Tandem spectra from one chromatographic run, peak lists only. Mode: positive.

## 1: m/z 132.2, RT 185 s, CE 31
DOMINANT [above 50% of base peak] at m/z 86.1.

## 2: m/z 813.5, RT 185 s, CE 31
DOMINANT [above 50% of base peak] at m/z 693.4	726.4.
MAJOR [15-50%] at m/z 717.0	766.5	778.4	790.9	791.6.
MINOR [4-15%] at m/z 649.8	699.2	717.9	727.3	779.6	796.3	798.2.

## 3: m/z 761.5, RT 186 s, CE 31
DOMINANT [above 50% of base peak] at m/z 711.4.
MAJOR [15-50%] at m/z 559.3	568.6	577.2	611.4	679.4	706.5	717.4	748.6.
MINOR [4-15%] at m/z 478.2	560.3	605.6	660.4	747.7.

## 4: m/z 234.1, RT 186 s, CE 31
DOMINANT [above 50% of base peak] at m/z 217.1.

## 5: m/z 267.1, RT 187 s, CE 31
DOMINANT [above 50% of base peak] at m/z 225.0.
MAJOR [15-50%] at m/z 208.1	249.1	250.1.
MINOR [4-15%] at m/z 207.2.
TRACE [below 4%] at m/z 226.0.

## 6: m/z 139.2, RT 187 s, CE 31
DOMINANT [above 50% of base peak] at m/z 111.2	121.1	139.2.
MAJOR [15-50%] at m/z 107.1.
MINOR [4-15%] at m/z 83.2	93.1	95.3	110.3	112.2	120.1.
TRACE [below 4%] at m/z 81.1	97.3	122.1	125.0.

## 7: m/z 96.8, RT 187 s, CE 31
DOMINANT [above 50% of base peak] at m/z 69.2	79.0.
MAJOR [15-50%] at m/z 55.1.
MINOR [4-15%] at m/z 70.2.
TRACE [below 4%] at m/z 65.1	80.3.

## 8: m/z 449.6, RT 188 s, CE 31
DOMINANT [above 50% of base peak] at m/z 431.2	432.1.
MAJOR [15-50%] at m/z 313.2	399.8	403.0	405.2	406.2	407.3	417.3	421.2	430.0	433.2	439.5	440.8.

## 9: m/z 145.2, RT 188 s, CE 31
DOMINANT [above 50% of base peak] at m/z 85.1	127.1.
MINOR [4-15%] at m/z 86.1	99.1	103.2.

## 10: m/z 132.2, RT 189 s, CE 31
DOMINANT [above 50% of base peak] at m/z 86.1.

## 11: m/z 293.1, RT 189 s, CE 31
DOMINANT [above 50% of base peak] at m/z 293.1.
MINOR [4-15%] at m/z 237.1	265.1	275.2.
TRACE [below 4%] at m/z 172.1	193.0	199.7	222.2	238.2	247.2	264.1	266.1	274.1	276.2.

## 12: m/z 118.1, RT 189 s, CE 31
DOMINANT [above 50% of base peak] at m/z 72.1.
TRACE [below 4%] at m/z 100.1.

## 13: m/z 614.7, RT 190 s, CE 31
DOMINANT [above 50% of base peak] at m/z 543.2.
MAJOR [15-50%] at m/z 215.1	360.2	449.1	537.4	548.0	580.3	588.1	593.4	600.0	602.5.
MINOR [4-15%] at m/z 574.1	576.8	596.3.

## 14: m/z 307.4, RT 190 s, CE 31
DOMINANT [above 50% of base peak] at m/z 182.2	249.2.
MAJOR [15-50%] at m/z 138.2	151.2	181.2	207.2	208.2	210.3	225.2	226.3	247.2	251.3	290.3	303.3.

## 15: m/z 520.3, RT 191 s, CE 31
DOMINANT [above 50% of base peak] at m/z 503.2.

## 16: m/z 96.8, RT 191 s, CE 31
DOMINANT [above 50% of base peak] at m/z 69.0	79.1.
MAJOR [15-50%] at m/z 55.2.
MINOR [4-15%] at m/z 97.0.

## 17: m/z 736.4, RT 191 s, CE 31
DOMINANT [above 50% of base peak] at m/z 471.3	717.0	719.3.
MAJOR [15-50%] at m/z 325.2	604.3	615.2	684.4	695.5	705.9	718.3	720.4	722.2	724.6	726.6.

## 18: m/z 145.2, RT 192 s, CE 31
DOMINANT [above 50% of base peak] at m/z 85.1.
MAJOR [15-50%] at m/z 127.0.
MINOR [4-15%] at m/z 86.1	99.2	103.1.
TRACE [below 4%] at m/z 89.1.

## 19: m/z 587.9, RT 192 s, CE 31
DOMINANT [above 50% of base peak] at m/z 562.9.
MINOR [4-15%] at m/z 519.7	529.8	564.2.
TRACE [below 4%] at m/z 565.8.

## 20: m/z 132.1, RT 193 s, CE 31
DOMINANT [above 50% of base peak] at m/z 86.2.

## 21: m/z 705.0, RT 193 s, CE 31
DOMINANT [above 50% of base peak] at m/z 689.6.
MAJOR [15-50%] at m/z 599.5.
MINOR [4-15%] at m/z 343.2	643.8	664.8	674.0	687.7	688.3	691.0	692.8	694.0	694.7.
TRACE [below 4%] at m/z 660.0	668.3.

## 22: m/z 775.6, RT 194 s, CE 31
DOMINANT [above 50% of base peak] at m/z 758.5.

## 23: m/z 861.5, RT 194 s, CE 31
DOMINANT [above 50% of base peak] at m/z 842.6.
TRACE [below 4%] at m/z 844.5.

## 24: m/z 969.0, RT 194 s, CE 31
DOMINANT [above 50% of base peak] at m/z 947.8.
TRACE [below 4%] at m/z 950.0.

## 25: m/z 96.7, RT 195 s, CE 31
DOMINANT [above 50% of base peak] at m/z 69.0.
MAJOR [15-50%] at m/z 55.0	79.0.
MINOR [4-15%] at m/z 67.3	68.3	97.1.

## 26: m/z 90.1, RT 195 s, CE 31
DOMINANT [above 50% of base peak] at m/z 72.0.
MINOR [4-15%] at m/z 61.4	62.1	73.0.
TRACE [below 4%] at m/z 57.1.

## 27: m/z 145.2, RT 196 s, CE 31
DOMINANT [above 50% of base peak] at m/z 85.1.
MAJOR [15-50%] at m/z 127.0.
MINOR [4-15%] at m/z 86.1	103.2.
TRACE [below 4%] at m/z 99.1.

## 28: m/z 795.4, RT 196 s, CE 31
DOMINANT [above 50% of base peak] at m/z 427.5	706.1.
MAJOR [15-50%] at m/z 656.7	733.7.
MINOR [4-15%] at m/z 428.4	689.1	701.5	717.7	726.7	734.5	738.2	756.6	757.6	763.8.

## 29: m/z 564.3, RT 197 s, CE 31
DOMINANT [above 50% of base peak] at m/z 547.3.

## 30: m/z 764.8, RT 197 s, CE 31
DOMINANT [above 50% of base peak] at m/z 730.2	751.1.
MAJOR [15-50%] at m/z 739.0	746.0.
MINOR [4-15%] at m/z 573.5	715.0	728.5	731.5	733.1	739.7	742.2	743.3	749.5	752.7.

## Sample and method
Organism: Rattus norvegicus
Mass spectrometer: Thermo Q Exactive Orbitrap
Method: positive mode, reversed phase C18-PFP
Material: brain tissue
Run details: chromatography: Reversed phase; ACE Excel 2 C18-PFP (100 x 2.1mm, 2um)
Data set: Cocaine administration and withdrawal
Accession: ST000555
